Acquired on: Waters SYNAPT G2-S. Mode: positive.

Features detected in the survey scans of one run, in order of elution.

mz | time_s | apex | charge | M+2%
343.956 | 735 | 1.8e3 | - | -
342.753 | 735 | 8.6e2 | 2 | -
315.262 | 735 | 1.9e3 | - | -
427.059 | 735 | 1.4e3 | - | -
367.223 | 735 | 1.3e3 | - | -
344.270 | 735 | 9.4e2 | - | -
272.223 | 735 | 8.5e2 | - | -
315.597 | 741 | 9.8e2 | 3 | -
279.210 | 742 | 1.4e3 | - | -
344.289 | 747 | 1.1e3 | - | -
329.609 | 747 | 1.9e3 | - | -
237.051 | 747 | 1.7e3 | - | -
358.302 | 747 | 1.4e3 | 3 | -
257.689 | 747 | 9.9e2 | - | -
367.222 | 748 | 1.1e3 | - | -
301.231 | 748 | 9.4e2 | - | -
354.154 | 748 | 9.5e2 | - | -
227.156 | 748 | 8.4e2 | - | -
103.019 | 748 | 1.1e3 | - | -
372.649 | 748 | 9.2e2 | - | -
344.270 | 752 | 8.9e2 | - | -
187.626 | 755 | 9.0e2 | - | -
358.636 | 757 | 9.3e2 | - | -
340.176 | 757 | 8.4e2 | - | -
343.611 | 757 | 8.3e2 | - | -
349.099 | 758 | 1.0e3 | - | -
342.212 | 758 | 8.8e2 | - | -
329.610 | 758 | 1.7e3 | - | -
250.070 | 758 | 1.0e3 | - | -
343.951 | 761 | 1.4e3 | - | -
427.063 | 761 | 9.7e2 | - | -
322.250 | 761 | 1.8e3 | 2 | -
329.267 | 761 | 9.3e2 | - | -
337.083 | 762 | 1.1e3 | - | -
279.211 | 764 | 1.4e3 | - | -
408.330 | 766 | 1.6e3 | - | -
301.251 | 767 | 9.2e2 | 3 | -
250.068 | 768 | 8.9e2 | - | -
372.649 | 771 | 1.2e3 | - | -
357.959 | 771 | 8.6e2 | 3 | -
263.096 | 771 | 1.3e3 | - | -
113.003 | 771 | 1.1e3 | - | -
329.943 | 773 | 1.0e3 | - | -
256.130 | 773 | 1.3e3 | - | -
237.057 | 774 | 8.2e2 | - | -
337.083 | 774 | 1.1e3 | - | -
136.008 | 779 | 9.6e2 | - | -
301.251 | 780 | 8.8e2 | - | -
386.994 | 782 | 9.9e2 | - | -
270.197 | 784 | 9.0e2 | - | -
385.793 | 786 | 9.0e2 | - | -
257.692 | 786 | 8.7e2 | - | -
141.033 | 786 | 2.1e3 | - | -
286.569 | 786 | 1.0e3 | - | -
358.636 | 786 | 8.9e2 | - | -
257.689 | 786 | 8.4e2 | - | -
337.083 | 787 | 8.8e2 | - | -
470.327 | 791 | 1.1e3 | 1 | -
343.611 | 794 | 8.9e2 | 3 | -
160.045 | 799 | 5.0e3 | - | -
329.608 | 799 | 1.5e3 | - | -
119.013 | 799 | 9.8e2 | - | -
257.124 | 799 | 1.1e3 | - | -
401.340 | 800 | 8.6e2 | - | -
343.958 | 803 | 8.2e2 | - | -
372.648 | 803 | 1.0e3 | - | -
249.068 | 803 | 8.4e3 | - | -
161.040 | 803 | 2.1e3 | - | -
411.093 | 803 | 1.7e3 | 1 | -
315.598 | 810 | 9.4e2 | - | -
357.962 | 812 | 8.5e2 | - | -
300.730 | 812 | 1.6e3 | - | -
329.944 | 812 | 1.1e3 | - | -
358.298 | 812 | 9.9e2 | 3 | -
363.190 | 812 | 8.6e2 | - | -
313.026 | 813 | 8.3e2 | - | -
337.083 | 813 | 1.1e3 | - | -
227.157 | 813 | 1.1e3 | - | -
136.008 | 813 | 1.1e3 | - | -
408.326 | 816 | 9.7e2 | - | -
344.290 | 817 | 1.3e3 | - | -
365.290 | 819 | 1.5e3 | - | -
286.903 | 822 | 8.5e2 | - | -
349.099 | 823 | 9.4e2 | - | -
262.053 | 823 | 9.3e2 | - | -
329.612 | 823 | 9.4e2 | - | -
176.069 | 826 | 2.4e3 | - | -
156.958 | 826 | 1.1e3 | - | -
385.793 | 826 | 8.5e2 | - | -
358.298 | 829 | 9.9e2 | - | -
104.999 | 831 | 1.1e3 | - | -
315.263 | 833 | 1.6e3 | - | -
372.984 | 833 | 9.9e2 | - | -
279.210 | 838 | 1.3e3 | - | -
409.048 | 838 | 8.6e2 | - | -
248.677 | 838 | 8.5e2 | - | -
367.222 | 838 | 1.0e3 | - | -
301.251 | 838 | 8.9e2 | - | -
340.177 | 838 | 8.3e2 | - | -
344.289 | 839 | 1.2e3 | - | -
408.329 | 839 | 1.1e3 | - | -
315.597 | 839 | 9.9e2 | - | -
322.250 | 845 | 1.6e3 | - | -
342.754 | 846 | 1.1e3 | - | -
313.027 | 846 | 8.8e2 | 1 | -
386.995 | 846 | 1.1e3 | 3 | -
237.051 | 848 | 1.9e3 | - | -
450.868 | 848 | 8.8e2 | - | -
337.083 | 849 | 9.4e2 | - | -
320.151 | 851 | 1.1e3 | 1 | -
300.916 | 851 | 1.4e3 | - | -
354.154 | 858 | 8.7e2 | - | -
372.648 | 859 | 1.2e3 | - | -
358.301 | 862 | 1.5e3 | - | -
129.034 | 862 | 1.3e3 | - | -
358.304 | 862 | 1.1e3 | - | -
364.273 | 862 | 9.7e2 | - | -
324.184 | 862 | 1.5e3 | - | -
315.264 | 865 | 1.3e3 | - | -
311.034 | 866 | 8.2e2 | - | -
372.647 | 867 | 8.8e2 | - | -
358.636 | 869 | 8.4e2 | - | -
135.008 | 875 | 1.2e4 | - | -
115.019 | 875 | 1.8e3 | - | -
235.053 | 875 | 4.0e4 | 1 | -
133.029 | 875 | 9.6e2 | - | -
349.099 | 875 | 8.4e2 | - | -
300.731 | 878 | 1.2e3 | - | -
250.069 | 879 | 1.4e3 | - | -
321.233 | 879 | 8.3e2 | - | -
329.610 | 885 | 1.3e3 | 3 | -
98.974 | 885 | 3.1e3 | - | -
427.287 | 886 | 1.1e3 | - | -
279.210 | 886 | 9.9e2 | - | -
237.016 | 887 | 2.9e3 | - | -
286.570 | 887 | 1.0e3 | - | -
343.770 | 889 | 1.4e3 | - | -
248.676 | 889 | 8.4e2 | - | -
329.607 | 891 | 8.9e2 | - | -
263.098 | 892 | 1.1e3 | - | -
237.056 | 897 | 1.2e3 | - | -
358.302 | 898 | 9.1e2 | - | -
315.599 | 900 | 1.0e3 | - | -
344.288 | 900 | 9.0e2 | 3 | -
149.023 | 900 | 9.8e2 | - | -
103.020 | 901 | 1.0e3 | - | -
321.233 | 903 | 8.2e2 | - | -
354.156 | 903 | 1.0e3 | - | -
300.915 | 903 | 9.9e2 | - | -
113.004 | 904 | 8.5e2 | - | -
329.610 | 904 | 1.1e3 | - | -
315.597 | 904 | 1.1e3 | - | -
322.250 | 904 | 1.3e3 | - | -
219.080 | 910 | 1.8e3 | - | -
300.917 | 911 | 1.1e3 | - | -
250.072 | 911 | 9.7e2 | - | -
337.086 | 911 | 8.6e2 | - | -
358.301 | 911 | 9.2e2 | 3 | -
343.959 | 913 | 8.2e2 | - | -
251.018 | 915 | 1.7e3 | - | -
217.044 | 915 | 9.1e2 | - | -
237.050 | 918 | 1.9e3 | - | -
429.348 | 918 | 1.3e3 | 2 | -
136.011 | 918 | 9.2e2 | - | -
343.956 | 919 | 8.6e2 | - | -
407.830 | 921 | 1.1e3 | 1 | -
386.815 | 923 | 9.1e2 | - | -
300.731 | 924 | 1.1e3 | - | -
415.689 | 925 | 8.1e2 | - | -
136.008 | 925 | 1.0e3 | - | -
365.293 | 927 | 1.0e3 | - | -
269.107 | 927 | 1.7e3 | - | -
407.826 | 930 | 1.3e3 | - | -
139.999 | 931 | 1.1e3 | - | -
256.130 | 931 | 1.4e3 | - | -
300.916 | 941 | 8.1e2 | - | -
342.756 | 942 | 8.3e2 | - | -
223.040 | 943 | 8.9e2 | - | -
255.128 | 944 | 7.7e3 | - | -
313.026 | 944 | 8.9e2 | - | -
407.831 | 944 | 8.7e2 | 2 | -
343.770 | 953 | 9.1e2 | - | -
550.603 | 954 | 1.1e3 | 1 | -
322.251 | 955 | 8.6e2 | - | -
279.210 | 958 | 8.1e2 | - | -
338.075 | 963 | 9.2e2 | - | -
205.030 | 965 | 1.2e3 | - | -
232.045 | 965 | 5.4e3 | - | -
320.151 | 965 | 1.1e3 | - | -
223.040 | 965 | 2.9e3 | - | -
428.059 | 965 | 9.1e2 | - | -
427.058 | 967 | 3.7e3 | - | -
214.035 | 967 | 2.2e3 | - | -
409.048 | 967 | 2.0e3 | 1 | 18
239.052 | 968 | 1.4e3 | - | -
411.093 | 968 | 1.3e3 | 1 | -
338.075 | 970 | 1.1e3 | 2 | -
212.088 | 971 | 4.9e3 | 1 | -
391.038 | 971 | 1.3e3 | - | -
232.545 | 971 | 1.6e3 | - | -
